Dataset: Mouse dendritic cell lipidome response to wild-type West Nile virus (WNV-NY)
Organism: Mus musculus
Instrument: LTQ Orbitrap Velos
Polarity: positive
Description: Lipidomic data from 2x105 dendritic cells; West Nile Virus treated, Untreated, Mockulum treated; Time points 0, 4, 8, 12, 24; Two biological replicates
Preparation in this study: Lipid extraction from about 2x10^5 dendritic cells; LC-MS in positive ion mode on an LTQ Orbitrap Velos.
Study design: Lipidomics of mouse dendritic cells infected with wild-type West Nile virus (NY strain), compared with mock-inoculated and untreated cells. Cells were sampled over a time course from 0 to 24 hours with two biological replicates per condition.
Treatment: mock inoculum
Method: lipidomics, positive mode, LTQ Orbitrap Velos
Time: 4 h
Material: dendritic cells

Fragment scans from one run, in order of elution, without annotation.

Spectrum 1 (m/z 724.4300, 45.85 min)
mz[191.145] = 12; mz[213.127] = 88; mz[214.130] = 61; mz[215.133] = 13; mz[532.283] = 47; mz[533.286] = 167; mz[534.289] = 194; mz[724.427] = 1000

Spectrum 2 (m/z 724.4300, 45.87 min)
mz[364.370] = 57; mz[532.351] = 245; mz[533.334] = 846; mz[534.339] = 1000

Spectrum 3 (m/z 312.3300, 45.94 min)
mz[240.273] = 241; mz[256.278] = 50; mz[258.220] = 100; mz[275.299] = 49; mz[277.273] = 456; mz[294.283] = 219; mz[295.278] = 1000

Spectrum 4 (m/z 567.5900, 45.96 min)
mz[284.275] = 1000; mz[495.496] = 72; mz[509.312] = 49; mz[510.292] = 43; mz[511.214] = 141; mz[549.520] = 100; mz[550.408] = 263

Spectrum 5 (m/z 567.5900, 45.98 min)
mz[282.326] = 43; mz[283.252] = 43; mz[284.301] = 1000; mz[285.261] = 40; mz[435.488] = 47; mz[495.550] = 72; mz[509.406] = 75; mz[510.290] = 47; mz[511.252] = 205; mz[549.433] = 150; mz[550.389] = 291

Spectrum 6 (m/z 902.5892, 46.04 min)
mz[369.245] = 43; mz[391.671] = 43; mz[425.411] = 48; mz[449.413] = 60; mz[502.779] = 76; mz[590.494] = 116; mz[602.792] = 57; mz[603.617] = 1000; mz[605.698] = 41; mz[618.427] = 46; mz[621.514] = 183; mz[633.228] = 80; mz[660.521] = 65; mz[690.746] = 238; mz[713.486] = 47; mz[769.546] = 55; mz[814.287] = 43; mz[858.689] = 73; mz[880.628] = 93; mz[884.982] = 281; mz[885.817] = 261

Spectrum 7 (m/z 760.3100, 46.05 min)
mz[184.075] = 535; mz[314.308] = 1000; mz[760.308] = 870

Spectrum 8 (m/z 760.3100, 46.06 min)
mz[183.994] = 101; mz[268.278] = 11; mz[314.260] = 138; mz[315.331] = 11; mz[325.330] = 24; mz[326.285] = 17; mz[508.007] = 44; mz[520.078] = 6; mz[564.210] = 6; mz[760.312] = 1000

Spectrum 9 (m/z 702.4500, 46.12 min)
mz[184.111] = 392; mz[185.028] = 117; mz[313.244] = 139; mz[339.340] = 284; mz[364.271] = 478; mz[365.026] = 109; mz[383.453] = 68; mz[390.276] = 642; mz[417.358] = 124; mz[418.089] = 73; mz[435.491] = 63; mz[438.281] = 75; mz[443.244] = 75; mz[451.275] = 150; mz[484.424] = 158; mz[486.441] = 70; mz[497.386] = 98; mz[522.323] = 63; mz[525.669] = 61; mz[530.386] = 174; mz[561.927] = 187; mz[570.311] = 152; mz[571.231] = 109; mz[604.431] = 106; mz[630.630] = 87; mz[640.736] = 60; mz[644.577] = 145; mz[646.520] = 176; mz[656.516] = 272; mz[667.489] = 256; mz[672.736] = 133; mz[681.257] = 101; mz[682.207] = 62; mz[684.492] = 1000; mz[685.382] = 614; mz[694.241] = 211

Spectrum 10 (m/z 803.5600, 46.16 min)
mz[203.157] = 91; mz[204.155] = 73; mz[219.091] = 1000; mz[220.070] = 816; mz[221.123] = 150; mz[561.492] = 49; mz[562.318] = 55; mz[730.411] = 140; mz[785.611] = 233; mz[786.479] = 578

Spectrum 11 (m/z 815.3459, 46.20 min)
mz[107.050] = 45; mz[116.969] = 260; mz[184.075] = 558; mz[195.037] = 1000; mz[219.176] = 180

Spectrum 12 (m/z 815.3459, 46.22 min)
mz[184.012] = 80; mz[194.974] = 1000; mz[219.159] = 65; mz[556.351] = 196; mz[574.211] = 90; mz[612.324] = 65; mz[630.527] = 66; mz[639.612] = 45; mz[796.814] = 42; mz[797.607] = 54; mz[798.448] = 60

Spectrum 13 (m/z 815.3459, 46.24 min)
mz[184.017] = 59; mz[194.977] = 1000; mz[219.196] = 75; mz[556.281] = 167; mz[574.218] = 67; mz[612.399] = 45; mz[630.659] = 80; mz[797.507] = 107

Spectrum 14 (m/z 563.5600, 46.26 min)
mz[282.231] = 1000; mz[505.542] = 58; mz[518.465] = 57; mz[545.488] = 183; mz[546.518] = 117

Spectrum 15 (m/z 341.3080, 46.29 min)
mz[81.096] = 208; mz[83.082] = 143; mz[85.111] = 80; mz[95.082] = 268; mz[97.101] = 294; mz[109.111] = 275; mz[111.074] = 212; mz[123.104] = 188; mz[137.121] = 153; mz[151.049] = 82; mz[165.100] = 52; mz[249.228] = 154; mz[267.260] = 512; mz[285.273] = 1000; mz[323.326] = 40; mz[341.311] = 584

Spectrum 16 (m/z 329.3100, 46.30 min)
mz[98.985] = 1000; mz[116.968] = 65; mz[121.103] = 62; mz[131.888] = 55; mz[161.132] = 47; mz[174.993] = 232; mz[176.991] = 181; mz[195.038] = 322; mz[209.032] = 41; mz[253.001] = 47; mz[268.265] = 324

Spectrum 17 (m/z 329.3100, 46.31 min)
mz[174.994] = 151; mz[176.932] = 53; mz[250.988] = 325; mz[252.924] = 794; mz[253.862] = 59; mz[255.123] = 54; mz[268.301] = 178; mz[269.090] = 62; mz[294.296] = 55; mz[311.198] = 1000; mz[311.851] = 85

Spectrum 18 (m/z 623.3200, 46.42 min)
mz[147.118] = 28; mz[148.121] = 16; mz[189.165] = 12; mz[190.168] = 8; mz[244.999] = 22; mz[295.112] = 9; mz[296.115] = 12; mz[377.094] = 16; mz[378.098] = 20; mz[433.157] = 102; mz[434.160] = 208; mz[435.163] = 106; mz[623.322] = 1000

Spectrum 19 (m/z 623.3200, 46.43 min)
mz[215.112] = 45; mz[241.179] = 43; mz[242.217] = 51; mz[244.994] = 42; mz[271.228] = 80; mz[272.204] = 88; mz[273.208] = 51; mz[279.092] = 62; mz[280.125] = 53; mz[295.087] = 56; mz[296.075] = 44; mz[321.024] = 55; mz[335.206] = 78; mz[336.185] = 106; mz[337.199] = 81; mz[352.197] = 72; mz[361.106] = 109; mz[377.091] = 112; mz[378.122] = 95; mz[417.138] = 845; mz[433.178] = 568; mz[434.183] = 895; mz[435.169] = 247; mz[453.276] = 43; mz[454.140] = 114; mz[509.248] = 58; mz[510.238] = 314; mz[511.230] = 404; mz[565.353] = 54; mz[566.316] = 440; mz[567.299] = 1000

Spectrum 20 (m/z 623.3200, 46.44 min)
mz[242.148] = 49; mz[271.143] = 74; mz[272.200] = 101; mz[273.289] = 51; mz[279.059] = 66; mz[280.082] = 53; mz[296.070] = 54; mz[321.018] = 51; mz[335.102] = 56; mz[336.239] = 98; mz[337.166] = 83; mz[351.191] = 41; mz[352.165] = 55; mz[353.168] = 43; mz[361.050] = 139; mz[377.049] = 108; mz[378.146] = 98; mz[417.151] = 767; mz[433.143] = 587; mz[434.152] = 848; mz[435.152] = 237; mz[453.140] = 57; mz[454.112] = 91; mz[455.182] = 52; mz[509.195] = 58; mz[510.210] = 311; mz[511.190] = 340; mz[565.344] = 47; mz[566.285] = 382; mz[567.298] = 1000

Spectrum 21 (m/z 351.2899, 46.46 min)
mz[109.121] = 53; mz[123.050] = 42; mz[165.111] = 53; mz[179.166] = 68; mz[191.021] = 50; mz[193.223] = 67; mz[195.120] = 45; mz[207.242] = 79; mz[209.251] = 56; mz[221.189] = 60; mz[239.207] = 78; mz[241.152] = 47; mz[263.327] = 41; mz[269.281] = 47; mz[277.187] = 55; mz[281.280] = 49; mz[297.248] = 43; mz[309.120] = 43; mz[315.331] = 231; mz[316.331] = 94; mz[333.285] = 1000; mz[334.381] = 377

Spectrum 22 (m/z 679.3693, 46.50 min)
mz[145.079] = 186; mz[230.187] = 243; mz[263.298] = 161; mz[294.839] = 108; mz[369.296] = 211; mz[385.215] = 463; mz[395.128] = 81; mz[423.197] = 143; mz[441.381] = 296; mz[480.684] = 104; mz[575.364] = 292; mz[591.294] = 168; mz[619.617] = 116; mz[623.483] = 670; mz[643.593] = 82; mz[661.239] = 486; mz[662.432] = 1000; mz[677.407] = 202

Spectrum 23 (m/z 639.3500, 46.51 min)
mz[117.056] = 70; mz[311.297] = 234; mz[312.300] = 169; mz[331.134] = 106; mz[387.195] = 66; mz[393.089] = 45; mz[394.092] = 70; mz[395.092] = 78; mz[433.155] = 148; mz[526.186] = 126; mz[527.190] = 303; mz[582.252] = 246; mz[583.253] = 1000

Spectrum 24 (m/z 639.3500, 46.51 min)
mz[311.264] = 149; mz[312.326] = 71; mz[387.307] = 75; mz[433.121] = 142; mz[582.206] = 192; mz[583.332] = 1000; mz[621.278] = 77; mz[622.337] = 935

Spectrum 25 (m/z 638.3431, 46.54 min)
mz[311.283] = 81; mz[581.327] = 163; mz[582.309] = 942; mz[583.275] = 48; mz[621.343] = 1000

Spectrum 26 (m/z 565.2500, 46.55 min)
mz[215.084] = 52; mz[271.128] = 91; mz[279.076] = 49; mz[281.272] = 63; mz[282.245] = 60; mz[309.275] = 78; mz[335.111] = 158; mz[453.081] = 79; mz[509.191] = 1000

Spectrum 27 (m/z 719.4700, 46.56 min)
mz[533.267] = 51; mz[645.554] = 74; mz[646.428] = 229; mz[701.566] = 154; mz[702.474] = 1000

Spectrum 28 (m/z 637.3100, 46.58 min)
mz[337.026] = 107; mz[393.089] = 221; mz[469.121] = 57; mz[525.184] = 410; mz[581.247] = 1000; mz[637.310] = 116

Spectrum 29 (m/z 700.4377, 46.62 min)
mz[217.180] = 117; mz[221.159] = 125; mz[265.228] = 150; mz[323.341] = 104; mz[339.390] = 139; mz[341.189] = 135; mz[364.242] = 231; mz[369.049] = 159; mz[390.309] = 169; mz[399.367] = 251; mz[443.317] = 98; mz[482.269] = 247; mz[511.470] = 118; mz[538.355] = 137; mz[550.409] = 192; mz[555.991] = 251; mz[588.101] = 115; mz[595.828] = 149; mz[600.745] = 145; mz[621.363] = 98; mz[625.553] = 116; mz[628.498] = 127; mz[637.670] = 201; mz[641.451] = 310; mz[642.594] = 162; mz[644.255] = 1000; mz[654.492] = 129; mz[655.749] = 377; mz[664.697] = 252; mz[665.455] = 243; mz[666.105] = 151; mz[672.404] = 114; mz[682.471] = 918; mz[683.428] = 856; mz[684.194] = 108; mz[691.680] = 226

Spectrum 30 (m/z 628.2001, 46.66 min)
mz[98.107] = 137; mz[138.052] = 163; mz[138.821] = 148; mz[163.875] = 153; mz[283.268] = 297; mz[290.796] = 156; mz[344.196] = 1000; mz[362.208] = 679; mz[452.979] = 592; mz[497.149] = 138; mz[504.157] = 159; mz[509.168] = 200; mz[531.127] = 164; mz[598.238] = 196
